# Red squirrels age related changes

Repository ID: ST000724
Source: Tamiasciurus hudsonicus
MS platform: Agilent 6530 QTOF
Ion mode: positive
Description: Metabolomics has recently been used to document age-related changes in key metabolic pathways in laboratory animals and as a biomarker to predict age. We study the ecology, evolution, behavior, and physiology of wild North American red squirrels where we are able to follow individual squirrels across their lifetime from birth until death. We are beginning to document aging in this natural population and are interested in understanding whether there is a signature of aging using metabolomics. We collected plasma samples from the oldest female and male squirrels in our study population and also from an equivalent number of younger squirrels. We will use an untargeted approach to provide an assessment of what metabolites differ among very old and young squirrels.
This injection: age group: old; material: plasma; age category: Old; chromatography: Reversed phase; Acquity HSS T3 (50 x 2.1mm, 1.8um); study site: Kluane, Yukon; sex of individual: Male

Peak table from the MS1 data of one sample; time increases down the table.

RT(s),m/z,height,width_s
521,483.124,2.9e3,7
521,741.244,2.8e3,7
522,473.115,2.7e3,9
522,427.091,8.4e3,8
522,212.089,8.4e3,7
522,773.230,4.7e3,8
523,431.105,5.2e3,7
523,213.109,3.5e3,7
524,269.140,3.9e3,5
524,211.097,4.4e3,4
525,181.085,2.9e3,9
532,227.106,4.9e3,4
534,238.108,3.1e3,6
535,241.106,3.4e3,9
543,125.096,3.6e3,5
544,719.303,9.8e3,4
544,241.158,8.8e3,5
544,183.100,6.7e3,5
544,384.165,5.4e3,5
544,143.107,4.4e3,5
544,205.567,3.1e3,6
545,285.149,1.8e4,5
545,349.166,4.2e3,4
545,433.118,2.9e3,5
545,239.133,2.7e3,9
545,205.570,2.7e3,5
545,406.149,2.7e3,4
545,235.087,6.0e3,5
545,345.169,3.0e3,5
551,192.065,7.5e3,5
554,237.111,2.9e3,9
563,193.084,2.7e3,8
566,212.093,5.1e3,6
575,249.119,4.7e3,4
577,181.083,3.4e3,8
577,184.996,2.9e3,36
581,126.978,5.1e3,72
584,244.191,3.2e3,5
586,142.965,3.2e3,10
586,232.096,3.0e3,4
588,253.117,3.8e3,5
589,215.139,3.0e3,9
590,184.993,2.9e3,6
592,184.997,3.0e3,6
596,195.101,3.7e3,6
605,199.128,6.6e3,5
608,267.122,7.4e3,4
608,564.311,3.0e3,4
613,526.292,1.5e4,5
613,271.132,3.4e3,4
613,274.140,5.3e3,4
614,107.070,3.5e3,5
615,163.133,1.3e4,5
616,143.070,7.9e3,5
617,175.097,7.3e3,5
618,127.111,2.9e3,5
619,195.100,1.3e4,5
623,229.141,1.8e4,6
624,207.159,5.6e3,5
631,184.995,3.2e3,44
632,229.141,1.5e4,5
632,207.158,3.8e3,5
634,285.133,4.0e3,3
637,190.086,2.7e3,5
638,227.125,2.8e3,10
641,260.025,4.1e3,6
643,497.143,3.8e3,5
643,299.129,3.1e3,5
647,184.992,3.3e3,17
648,564.360,1.7e4,4
648,296.153,1.3e4,4
648,547.334,1.3e4,4
648,293.145,3.2e3,5
649,233.079,8.4e3,5
650,179.105,8.4e3,5
650,285.096,7.6e3,4
650,83.050,4.0e3,5
651,392.703,6.3e3,5
651,171.149,3.8e3,5
652,315.145,6.5e3,5
652,337.127,6.0e3,6
653,247.095,5.8e3,5
657,283.053,2.8e3,5
657,185.117,1.9e4,5
657,189.112,1.4e4,5
657,125.096,1.1e4,5
657,134.547,8.8e3,5
657,206.139,8.6e3,5
657,415.164,4.3e3,4
657,268.087,4.2e3,5
657,233.077,3.5e3,6
657,97.101,3.5e3,5
657,421.182,3.1e3,4
657,125.542,2.9e3,5
658,227.062,7.1e3,5
658,284.059,5.8e3,6
658,203.128,3.3e3,5
658,153.091,2.8e3,6
668,251.126,1.5e4,5
668,229.142,2.9e3,6
668,224.107,2.8e3,6
668,323.150,8.0e3,5
668,345.131,4.7e3,5
668,245.119,3.2e3,5
669,201.112,8.8e3,8
669,218.139,4.2e3,8
674,209.096,6.0e3,4
675,237.112,3.1e3,8
677,195.100,7.8e3,8
677,155.107,5.4e3,7
677,227.126,9.6e3,8
677,504.255,3.5e3,5
678,184.994,3.5e3,20
679,217.048,1.9e4,5
679,163.040,8.2e3,5
679,296.181,3.1e3,4
679,315.156,2.8e3,5
679,613.340,1.8e4,4
679,318.166,1.3e4,4
679,608.386,9.7e3,4
679,591.359,7.7e3,4
679,307.175,7.2e3,4
679,315.687,3.6e3,4
679,296.184,2.7e3,4
681,184.994,3.1e3,3
691,229.141,5.5e3,5
693,184.992,4.0e3,22
695,197.115,6.1e3,6
695,273.158,2.8e3,3
695,157.122,4.0e3,5
695,139.112,3.8e3,5
699,429.174,3.1e3,5
704,267.123,3.6e3,6
705,211.098,3.5e3,6
708,340.179,1.1e4,4
708,657.367,8.3e3,4
708,329.188,7.2e3,4
708,652.412,5.0e3,4
708,337.700,5.0e3,4
708,318.197,3.6e3,5
708,635.386,3.4e3,5
711,584.544,2.8e3,4
711,190.086,9.5e3,5
712,191.085,9.6e3,5
712,212.069,6.2e3,5
712,213.067,6.1e3,5
712,130.065,3.4e3,5
715,490.765,3.3e3,5
716,183.099,2.8e3,6
718,230.176,8.0e3,5
718,184.992,4.4e3,41
722,361.141,6.2e3,5
725,922.010,1.1e4,1228
734,362.192,7.7e3,4
734,340.210,3.7e3,4
734,701.395,2.9e3,5
734,359.713,4.8e3,4
734,351.202,4.6e3,5
736,209.116,5.8e3,18
738,151.076,9.1e3,10
738,249.112,4.6e3,4
740,223.096,5.6e3,5
742,245.118,3.2e3,5
745,197.116,3.0e3,12
747,319.117,4.9e3,5
747,238.140,3.7e3,5
747,198.148,3.6e3,5
747,195.100,1.3e4,4
747,237.111,8.5e3,4
747,155.107,8.1e3,5
748,195.101,1.2e4,6
750,184.993,4.0e3,28
757,235.133,4.6e3,6
757,451.159,4.6e3,5
758,384.206,4.6e3,4
758,381.726,4.2e3,4
758,373.214,3.1e3,4
758,362.222,2.8e3,4
764,200.164,2.9e3,6
768,126.087,2.7e3,4
771,582.804,3.9e3,5
772,175.112,8.6e3,5
773,184.992,4.1e3,12
778,171.137,2.8e3,6
779,97.969,5.6e3,235
779,139.111,3.4e3,6
780,197.115,3.5e3,6
780,157.123,3.5e3,8
780,406.218,3.2e3,4
785,166.087,6.7e3,6
790,207.135,3.0e3,7
790,185.117,5.3e3,5
790,355.139,5.3e3,4
791,314.233,1.6e4,5
791,225.111,1.0e4,5
791,409.185,3.3e3,5
799,166.087,1.0e4,5
800,203.105,1.2e4,5
800,181.122,1.1e4,5
803,399.164,1.6e4,4
